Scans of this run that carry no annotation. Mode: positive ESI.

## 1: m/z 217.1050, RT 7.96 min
-----
[217.105, 999]
[158.086, 227]
[183.099, 191]
[200.127, 151]
[87.045, 148]
[174.130, 137]
[200.078, 133]
[149.079, 130]
[146.082, 97]
[204.819, 69]
-----

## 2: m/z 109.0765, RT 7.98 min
-----
[109.078, 999]
[108.078, 468]
[109.341, 302]
[109.451, 156]
[109.143, 73]
-----

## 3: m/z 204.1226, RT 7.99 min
-----
[204.124, 999]
[130.080, 701]
[101.058, 577]
[163.075, 458]
[93.071, 369]
[180.984, 369]
[187.133, 333]
[176.101, 297]
[161.088, 256]
[161.967, 238]
-----

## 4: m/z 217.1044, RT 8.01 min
-----
[158.085, 999]
[199.107, 673]
[163.055, 633]
[200.095, 554]
[189.037, 534]
[176.120, 475]
[172.090, 455]
[199.176, 326]
-----

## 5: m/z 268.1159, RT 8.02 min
-----
[268.115, 999]
[186.113, 821]
[203.142, 756]
[172.097, 715]
[221.153, 522]
[101.061, 390]
[83.085, 365]
[84.088, 350]
[223.162, 350]
[85.103, 320]
-----

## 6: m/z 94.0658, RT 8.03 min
-----
[94.064, 999]
[92.044, 387]
-----

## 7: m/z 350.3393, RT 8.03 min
-----
[350.337, 999]
[193.090, 345]
[181.822, 322]
[308.340, 277]
[111.116, 259]
[123.122, 254]
[254.097, 254]
[225.111, 245]
[191.084, 232]
[233.927, 227]
-----

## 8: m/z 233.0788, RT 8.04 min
-----
[233.081, 999]
[158.084, 202]
[136.076, 197]
[83.003, 181]
[165.931, 181]
[100.076, 146]
[172.099, 146]
[87.042, 130]
[173.098, 104]
[216.093, 104]
-----

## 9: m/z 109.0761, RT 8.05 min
-----
[109.075, 999]
[96.007, 270]
[98.010, 270]
-----

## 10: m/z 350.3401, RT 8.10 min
-----
[308.333, 999]
[249.118, 772]
[141.101, 738]
[110.101, 715]
[222.865, 681]
[182.088, 659]
[169.130, 647]
[223.093, 647]
[327.660, 590]
[322.338, 568]
-----

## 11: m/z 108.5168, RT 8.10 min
-----
[93.059, 999]
-----

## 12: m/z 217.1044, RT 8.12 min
-----
[217.104, 999]
[85.046, 475]
[158.084, 439]
[174.125, 333]
[200.118, 305]
[201.112, 177]
[202.216, 106]
-----

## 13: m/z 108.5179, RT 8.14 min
-----
[98.009, 999]
-----

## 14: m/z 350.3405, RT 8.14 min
-----
[350.337, 999]
[86.059, 333]
[207.094, 294]
[111.119, 290]
[113.094, 275]
[227.207, 275]
[125.964, 256]
[133.084, 246]
[291.128, 241]
[305.779, 241]
-----

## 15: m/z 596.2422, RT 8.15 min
-----
[365.136, 999]
[337.105, 467]
[366.145, 340]
[133.084, 249]
[254.110, 235]
[300.704, 221]
[367.140, 209]
[393.920, 192]
[594.678, 190]
[297.136, 181]
-----

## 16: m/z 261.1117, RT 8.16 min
-----
[261.113, 999]
[225.150, 135]
[237.906, 98]
[109.957, 95]
[138.101, 94]
[236.070, 86]
[258.890, 76]
[200.864, 75]
[122.076, 71]
[168.084, 68]
-----

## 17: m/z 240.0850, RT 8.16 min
-----
[172.096, 999]
[163.075, 591]
[240.081, 487]
[226.109, 278]
[171.007, 273]
[83.083, 249]
[85.110, 244]
[181.080, 239]
[85.098, 234]
[158.081, 229]
-----

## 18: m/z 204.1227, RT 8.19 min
-----
[101.060, 999]
[188.000, 385]
[158.067, 368]
[87.042, 304]
[178.059, 299]
[130.092, 293]
[162.102, 293]
[181.972, 287]
[151.062, 253]
[160.083, 235]
-----

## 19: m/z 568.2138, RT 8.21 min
-----
[337.106, 999]
[338.110, 230]
[172.101, 226]
[254.099, 177]
[337.197, 138]
[194.081, 116]
[229.093, 116]
[337.162, 114]
[339.100, 110]
[186.104, 105]
-----

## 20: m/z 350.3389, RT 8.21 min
-----
[350.342, 999]
[333.821, 324]
[333.171, 301]
[166.123, 297]
[187.071, 297]
[208.960, 297]
[140.153, 274]
[232.212, 255]
[162.066, 251]
[99.078, 246]
-----

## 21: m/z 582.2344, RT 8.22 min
-----
[337.104, 999]
[128.153, 351]
[214.151, 301]
[101.099, 297]
[351.120, 297]
[290.002, 285]
[337.138, 277]
[524.234, 277]
[580.421, 272]
[365.141, 248]
-----

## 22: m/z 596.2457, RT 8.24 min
-----
[337.105, 999]
[365.133, 714]
[172.099, 630]
[594.663, 446]
[255.100, 399]
[366.203, 387]
[371.299, 369]
[385.247, 369]
[162.907, 357]
[366.138, 357]
-----

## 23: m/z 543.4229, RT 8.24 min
-----
[543.419, 999]
[236.932, 303]
[120.984, 299]
[529.469, 290]
[297.132, 286]
[420.214, 278]
[540.819, 256]
[133.086, 235]
[409.145, 235]
[539.891, 235]
-----

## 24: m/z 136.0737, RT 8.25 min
-----
[136.075, 999]
[119.128, 398]
[117.953, 304]
[94.067, 242]
-----

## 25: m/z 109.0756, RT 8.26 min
-----
[109.076, 999]
[93.040, 107]
-----

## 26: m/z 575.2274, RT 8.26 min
-----
[337.106, 999]
[573.405, 386]
[151.096, 289]
[366.147, 280]
[365.039, 258]
[483.934, 258]
[338.109, 249]
[166.108, 240]
[241.010, 235]
[133.089, 231]
-----

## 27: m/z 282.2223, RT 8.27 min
-----
[282.222, 999]
[247.238, 535]
[186.114, 446]
[238.256, 387]
[95.088, 345]
[211.185, 339]
[266.137, 285]
[171.079, 262]
[152.041, 250]
[101.057, 214]
-----

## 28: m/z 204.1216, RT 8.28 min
-----
[130.089, 999]
[153.070, 879]
[162.996, 813]
[143.058, 799]
[188.100, 693]
[126.113, 599]
[162.900, 586]
[163.967, 546]
[187.125, 493]
[179.153, 226]
-----

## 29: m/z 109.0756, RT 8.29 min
-----
[109.078, 999]
[98.515, 488]
[101.233, 389]
[90.505, 383]
-----

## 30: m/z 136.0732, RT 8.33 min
-----
[136.076, 999]
[120.052, 245]
-----

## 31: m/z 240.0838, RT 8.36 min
-----
[240.085, 999]
[173.101, 519]
[172.097, 461]
[158.084, 371]
[163.016, 319]
[99.116, 281]
[137.137, 262]
[198.212, 247]
[224.139, 247]
[85.103, 243]
-----

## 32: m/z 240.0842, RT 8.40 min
-----
[172.097, 999]
[240.084, 729]
[122.956, 283]
[101.075, 279]
[106.038, 274]
[193.129, 249]
[225.090, 210]
[123.080, 206]
[158.082, 206]
[163.077, 206]
-----

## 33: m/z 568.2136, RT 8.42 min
-----
[337.104, 999]
[338.107, 522]
[254.101, 440]
[172.097, 306]
[339.109, 233]
[468.907, 207]
[285.776, 173]
[215.997, 141]
[217.106, 134]
[297.160, 134]
-----

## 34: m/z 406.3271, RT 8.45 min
-----
[337.098, 999]
[154.125, 794]
[360.318, 756]
[263.329, 717]
[155.086, 704]
[147.117, 692]
[239.094, 692]
[250.170, 692]
[365.143, 666]
[173.077, 653]
-----

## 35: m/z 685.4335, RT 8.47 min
-----
[685.434, 999]
[337.107, 648]
[255.106, 534]
[265.133, 488]
[683.477, 465]
[235.084, 450]
[245.186, 420]
[315.235, 420]
[226.100, 397]
[101.061, 381]
-----

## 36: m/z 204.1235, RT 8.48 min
-----
[204.124, 999]
[163.095, 426]
[87.047, 372]
[161.107, 372]
[162.908, 367]
[130.090, 325]
[178.093, 296]
[169.083, 248]
[90.973, 236]
[129.112, 236]
-----

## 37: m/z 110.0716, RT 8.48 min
-----
[110.070, 999]
[78.925, 254]
[100.009, 243]
-----

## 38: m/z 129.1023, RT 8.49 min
-----
[129.105, 999]
[128.122, 559]
[128.061, 504]
[128.622, 183]
[129.419, 92]
-----

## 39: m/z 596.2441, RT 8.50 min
-----
[365.134, 999]
[337.105, 379]
[366.137, 230]
[184.885, 176]
[367.154, 176]
[152.043, 174]
[281.131, 174]
[255.141, 168]
[307.161, 168]
[283.167, 162]
-----

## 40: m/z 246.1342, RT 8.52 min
-----
[172.103, 999]
[186.112, 906]
[199.005, 635]
[187.117, 607]
[124.084, 597]
[185.096, 569]
[205.115, 485]
[164.074, 476]
[98.057, 448]
[101.956, 448]
-----

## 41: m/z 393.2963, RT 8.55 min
-----
[149.023, 999]
[167.035, 869]
[393.293, 709]
[172.099, 319]
[109.104, 269]
[116.981, 256]
[195.123, 243]
[253.989, 239]
[337.102, 231]
[255.096, 227]
-----

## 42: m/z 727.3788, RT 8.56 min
-----
[337.105, 999]
[338.108, 347]
[685.433, 333]
[686.442, 201]
[339.110, 150]
[413.262, 107]
[337.219, 106]
[347.219, 101]
[89.064, 98]
[388.314, 89]
-----

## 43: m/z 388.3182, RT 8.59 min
-----
[388.319, 999]
[167.036, 161]
[135.094, 133]
[149.023, 119]
[373.168, 104]
[342.315, 94]
[371.223, 93]
[111.042, 91]
[343.318, 91]
[314.314, 85]
-----

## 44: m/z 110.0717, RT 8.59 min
-----
[110.071, 999]
[88.008, 166]
[83.088, 163]
[97.885, 46]
[99.899, 40]
-----

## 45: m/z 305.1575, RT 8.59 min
-----
[305.158, 999]
[152.080, 560]
[113.058, 470]
[248.155, 300]
[249.134, 278]
[238.075, 264]
[232.173, 260]
[180.177, 233]
[218.106, 224]
[159.121, 220]
-----

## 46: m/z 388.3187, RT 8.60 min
-----
[388.316, 999]
[342.324, 186]
[148.830, 176]
[365.207, 176]
[267.228, 174]
[330.152, 147]
[149.025, 134]
[347.190, 132]
[318.874, 124]
[129.055, 117]
-----

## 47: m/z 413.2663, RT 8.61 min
-----
[413.262, 999]
[411.354, 365]
[295.103, 269]
[339.087, 243]
[251.272, 240]
[411.268, 229]
[263.110, 225]
[91.051, 217]
[337.110, 210]
[411.312, 210]
-----

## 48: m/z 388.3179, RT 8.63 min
-----
[388.319, 999]
[167.034, 170]
[133.086, 161]
[127.080, 158]
[132.985, 158]
[350.271, 146]
[231.047, 138]
[285.168, 129]
[287.122, 129]
[222.114, 126]
-----

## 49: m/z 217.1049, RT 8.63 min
-----
[217.105, 999]
[144.109, 444]
[161.090, 349]
[155.037, 307]
[158.082, 291]
[215.086, 211]
[136.071, 201]
[172.098, 180]
[159.060, 95]
[149.111, 48]
-----

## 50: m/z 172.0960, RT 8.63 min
-----
[172.094, 999]
[87.049, 451]
[111.094, 274]
[112.100, 258]
-----

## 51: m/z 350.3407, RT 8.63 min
-----
[350.344, 999]
[82.033, 873]
[129.089, 771]
[173.096, 759]
[200.177, 708]
[289.130, 708]
[119.048, 683]
[305.181, 670]
[308.329, 670]
[141.186, 657]
-----

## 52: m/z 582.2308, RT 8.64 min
-----
[337.101, 999]
[172.095, 930]
[365.149, 531]
[580.391, 450]
[301.211, 400]
[440.956, 400]
[268.112, 381]
[370.794, 362]
[107.969, 343]
[267.101, 337]
-----

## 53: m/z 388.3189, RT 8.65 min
-----
[388.319, 999]
[149.020, 301]
[178.120, 220]
[140.103, 207]
[342.770, 204]
[133.086, 190]
[346.268, 190]
[386.255, 184]
[254.094, 180]
[375.330, 177]
-----

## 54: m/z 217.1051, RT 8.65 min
-----
[217.105, 999]
[157.078, 254]
[176.109, 242]
[80.946, 238]
[158.080, 207]
[189.111, 203]
[104.990, 180]
[199.123, 168]
[148.098, 148]
[187.066, 125]
-----

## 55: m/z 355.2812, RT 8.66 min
-----
[355.279, 999]
[353.350, 412]
[212.198, 337]
[111.115, 296]
[294.107, 283]
[176.133, 270]
[230.120, 262]
[219.983, 258]
[162.999, 233]
[251.086, 229]
-----

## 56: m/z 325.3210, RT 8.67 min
-----
[207.071, 999]
[131.105, 792]
[215.889, 780]
[158.968, 719]
[247.248, 719]
[120.987, 707]
[190.906, 707]
[286.273, 670]
[182.090, 658]
[248.105, 658]
-----

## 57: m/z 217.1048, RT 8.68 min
-----
[217.106, 999]
[80.951, 355]
[172.099, 336]
[101.059, 312]
[181.115, 298]
[176.093, 251]
[110.024, 241]
[174.099, 237]
[83.063, 218]
[144.101, 218]
-----

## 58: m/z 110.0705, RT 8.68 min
-----
[110.070, 999]
[99.511, 319]
[108.517, 287]
[99.581, 140]
[97.509, 122]
-----

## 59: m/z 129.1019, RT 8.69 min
-----
[129.101, 999]
[87.053, 366]
[83.086, 257]
-----

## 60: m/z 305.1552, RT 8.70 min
-----
[305.158, 999]
[274.789, 217]
[245.093, 206]
[216.119, 192]
[303.132, 188]
[138.903, 181]
[290.165, 181]
[80.955, 170]
[139.039, 170]
[196.122, 166]
-----

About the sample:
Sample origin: Homo sapiens
Acquired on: maXis (Bruker Daltonics maXis series)
Preparation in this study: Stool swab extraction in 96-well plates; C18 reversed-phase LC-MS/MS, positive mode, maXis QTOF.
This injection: material: human stool
Data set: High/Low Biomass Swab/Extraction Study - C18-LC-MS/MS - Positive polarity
